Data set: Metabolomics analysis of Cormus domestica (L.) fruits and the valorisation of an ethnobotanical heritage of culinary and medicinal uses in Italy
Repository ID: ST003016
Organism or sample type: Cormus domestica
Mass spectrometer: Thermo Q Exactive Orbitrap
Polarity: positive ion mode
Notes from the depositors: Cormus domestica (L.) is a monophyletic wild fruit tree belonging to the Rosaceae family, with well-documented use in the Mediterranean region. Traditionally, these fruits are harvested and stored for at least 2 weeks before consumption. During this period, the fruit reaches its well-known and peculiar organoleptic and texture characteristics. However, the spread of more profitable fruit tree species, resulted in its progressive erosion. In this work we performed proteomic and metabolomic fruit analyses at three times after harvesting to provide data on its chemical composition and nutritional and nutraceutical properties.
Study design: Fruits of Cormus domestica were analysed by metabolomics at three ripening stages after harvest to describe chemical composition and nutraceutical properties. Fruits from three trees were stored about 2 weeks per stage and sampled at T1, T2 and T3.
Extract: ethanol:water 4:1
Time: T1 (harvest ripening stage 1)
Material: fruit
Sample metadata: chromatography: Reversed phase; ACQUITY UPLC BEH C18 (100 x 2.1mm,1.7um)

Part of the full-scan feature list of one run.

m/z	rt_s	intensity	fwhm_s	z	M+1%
102.970	23	1.6e8	1	-	-
105.003	23	1.3e8	1	-	-
86.993	23	4.5e7	1	-	-
119.019	24	4.8e8	1	-	-
84.960	24	3.4e8	2	1	1
101.008	24	2.5e8	2	1	2
86.993	24	1.3e8	2	1	1
130.965	24	1.2e8	2	1	2
128.019	24	1.2e8	2	1	3
125.986	24	9.0e7	2	1	3
110.009	24	5.6e7	2	1	3
214.917	24	2.4e7	2	1	3
114.987	24	1.8e7	2	1	14
87.993	24	1.8e7	2	1	7
129.020	24	1.6e7	2	1	8
200.973	24	1.3e7	2	-	-
133.999	24	1.0e7	2	1	17
119.019	25	6.9e8	2	1	2
116.986	25	4.9e8	2	1	2
102.970	25	4.7e8	2	1	1
133.034	25	3.7e8	2	1	3
105.003	25	3.1e8	2	1	1
134.996	25	2.6e8	2	1	2
120.981	25	2.2e8	2	1	1
148.976	25	1.3e8	2	1	2
120.020	25	9.1e7	2	1	7
147.014	25	8.8e7	2	1	3
142.035	25	8.2e7	2	1	4
162.991	25	7.9e7	2	1	4
216.950	25	7.7e7	2	-	-
132.998	25	7.6e7	2	1	2
137.029	25	7.3e7	2	1	2
232.999	25	6.1e7	2	1	26
218.983	25	4.8e7	2	1	24
230.966	25	4.8e7	2	1	11
134.035	25	4.8e7	2	1	9
143.997	25	4.0e7	2	1	3
123.014	25	4.0e7	2	1	15
106.004	25	3.9e7	2	1	9
151.045	25	3.7e7	2	1	3
165.024	25	3.6e7	2	1	2
234.961	25	3.3e7	2	1	13
102.009	25	3.0e7	2	1	7
232.928	25	2.9e7	2	1	5
151.008	25	2.9e7	2	1	15
248.976	25	2.6e7	2	1	10
166.986	25	1.8e7	2	-	-
247.015	25	1.8e7	2	1	25
158.012	25	1.7e7	2	-	-
181.002	25	1.4e7	2	-	-
246.943	25	1.3e7	2	1	5
91.024	25	1.3e7	2	1	14
214.988	25	1.3e7	2	-	-
106.963	25	1.2e7	2	-	-
148.014	25	1.2e7	2	1	11
198.940	25	1.2e7	2	1	11
138.030	25	1.0e7	2	1	10
106.004	25	4.0e7	3	1	9
320.866	26	2.7e7	1	-	-
336.843	26	1.9e7	1	-	-
236.904	26	1.2e7	1	1	12
252.882	26	1.2e7	1	-	-
122.924	26	3.1e8	2	1	1
290.847	26	2.6e8	1	1	3
206.886	26	1.3e8	1	1	2
458.769	26	4.9e7	1	1	6
542.731	26	4.7e7	1	1	8
374.808	26	2.9e7	1	1	5
274.873	26	1.4e7	2	-	-
626.692	26	1.1e7	1	1	8
104.107	27	8.9e8	1	1	6
212.851	27	1.8e7	1	-	-
181.961	27	1.2e7	1	-	-
104.107	27	8.2e8	2	1	6
201.016	27	2.6e7	2	1	6
174.896	27	2.2e7	1	-	-
221.042	28	2.6e9	1	1	7
219.026	28	1.7e9	2	1	7
85.028	28	6.9e7	1	-	-
133.060	28	3.5e7	1	1	4
106.050	28	3.4e7	2	1	2
279.047	28	3.4e7	1	1	8
156.042	28	2.8e7	1	-	-
249.037	28	2.5e7	1	1	7
296.066	28	1.4e7	1	1	12
103.039	28	1.0e7	1	-	-
90.055	28	1.0e7	1	-	-
381.079	28	1.5e8	2	1	14
383.094	28	1.0e8	2	1	13
543.131	28	1.6e7	2	1	21
86.060	28	1.4e7	1	-	-
104.070	28	1.3e8	2	1	4
266.123	28	6.6e7	2	1	11
148.060	28	5.1e7	2	1	6
147.076	28	4.2e7	2	1	5
118.086	28	3.8e7	1	-	-
130.050	28	3.6e7	2	1	6
87.044	28	2.6e7	4	1	6
525.121	28	2.0e7	1	1	19
345.139	28	1.8e7	2	1	16
285.118	28	1.5e7	2	1	9
258.110	28	1.3e7	2	-	-
120.065	28	1.1e7	2	-	-
116.070	29	4.6e8	1	1	1
166.053	29	1.2e8	2	1	6
204.086	29	9.6e7	4	1	9
146.081	29	7.8e7	2	1	6
363.068	29	4.8e7	2	1	12
138.055	29	1.7e7	2	1	5
309.118	29	1.6e7	2	1	15
328.106	29	1.2e7	2	1	13
271.081	29	3.6e7	4	1	26
272.112	29	2.9e7	2	1	13
307.102	29	2.2e7	3	1	12
247.081	29	2.0e7	4	1	11
229.070	29	2.0e7	4	1	12
259.081	29	1.3e7	4	1	15
116.070	29	1.6e9	2	1	0
325.113	29	3.6e8	4	1	14
117.074	29	8.8e7	2	1	2
289.091	29	6.3e7	4	1	15
255.097	29	2.1e7	2	1	14
70.065	29	2.0e7	2	1	6
253.070	29	1.7e7	4	1	15
123.055	29	1.5e7	2	-	-
190.143	29	1.3e7	2	-	-
296.134	29	1.3e7	2	-	-
298.149	29	1.2e7	3	1	13
191.102	29	1.1e7	2	-	-
205.118	30	2.2e7	2	1	11
160.096	30	1.6e7	3	1	7
256.081	30	1.5e7	2	1	14
112.050	30	1.2e7	2	-	-
244.092	30	1.2e7	2	-	-
136.062	30	2.1e8	2	1	5
278.123	30	3.0e7	2	1	12
335.037	30	2.5e7	2	1	12
146.092	30	1.4e7	2	-	-
85.028	30	2.6e8	2	-	-
229.154	30	5.3e7	2	1	12
279.071	30	2.7e7	5	1	12
241.154	30	2.6e7	2	1	12
183.086	31	9.0e8	4	1	6
127.039	31	4.0e8	3	1	6
145.049	31	3.0e8	3	1	7
165.076	31	2.4e8	4	1	6
147.065	31	1.7e8	4	1	6
163.060	31	8.0e7	6	1	7
117.054	31	5.2e7	10	1	6
81.033	31	1.6e7	5	1	7
170.081	31	1.6e7	2	1	11
129.054	31	2.7e8	4	1	7
128.070	31	1.9e8	5	1	6
97.028	31	1.4e8	6	1	6
111.044	31	1.1e8	5	1	7
99.044	31	9.3e7	6	1	6
83.049	31	2.3e7	5	-	-
223.060	31	1.5e7	4	-	-
261.037	31	1.2e7	5	-	-
289.070	31	1.0e7	2	-	-
85.028	31	2.8e8	1	1	5
130.086	31	6.3e7	3	1	6
109.028	31	4.9e7	5	1	6
342.139	31	2.9e7	4	1	15
159.065	31	2.6e7	5	1	9
174.076	31	2.2e7	3	1	10
367.120	31	1.8e7	3	1	13
141.054	31	1.2e7	5	1	7
280.139	31	1.1e7	3	1	13
188.091	31	1.1e7	3	1	11
205.068	31	3.0e8	2	1	6
365.105	31	6.1e7	3	1	14
98.984	31	3.5e7	5	-	-
360.149	31	2.7e7	3	1	13
103.039	31	2.6e7	10	-	-
383.115	31	1.7e7	3	1	13
161.044	31	1.1e7	14	-	-
113.034	31	1.1e7	3	-	-
203.052	32	3.3e8	3	1	6
118.086	32	4.5e7	9	1	5
115.039	32	3.3e7	10	-	-
180.086	32	9.8e7	4	1	6
198.097	32	8.7e7	3	1	7
193.070	32	2.0e7	5	1	8
226.128	32	1.5e7	3	1	9
133.049	32	1.2e7	10	-	-
319.063	32	2.5e7	6	1	14
85.028	33	2.0e8	2	-	-
143.034	33	1.1e7	7	1	8
179.055	33	1.0e7	12	-	-
314.108	33	2.5e7	3	1	12
221.042	34	1.3e7	1	-	-
157.010	35	1.4e8	3	1	4
89.023	35	2.1e7	5	1	4
124.039	35	1.0e7	6	-	-
145.049	35	1.2e8	2	-	-
219.026	35	6.7e7	1	1	7
221.042	35	2.7e7	1	-	-
381.079	35	1.0e7	2	-	-
97.028	37	6.2e7	13	-	-
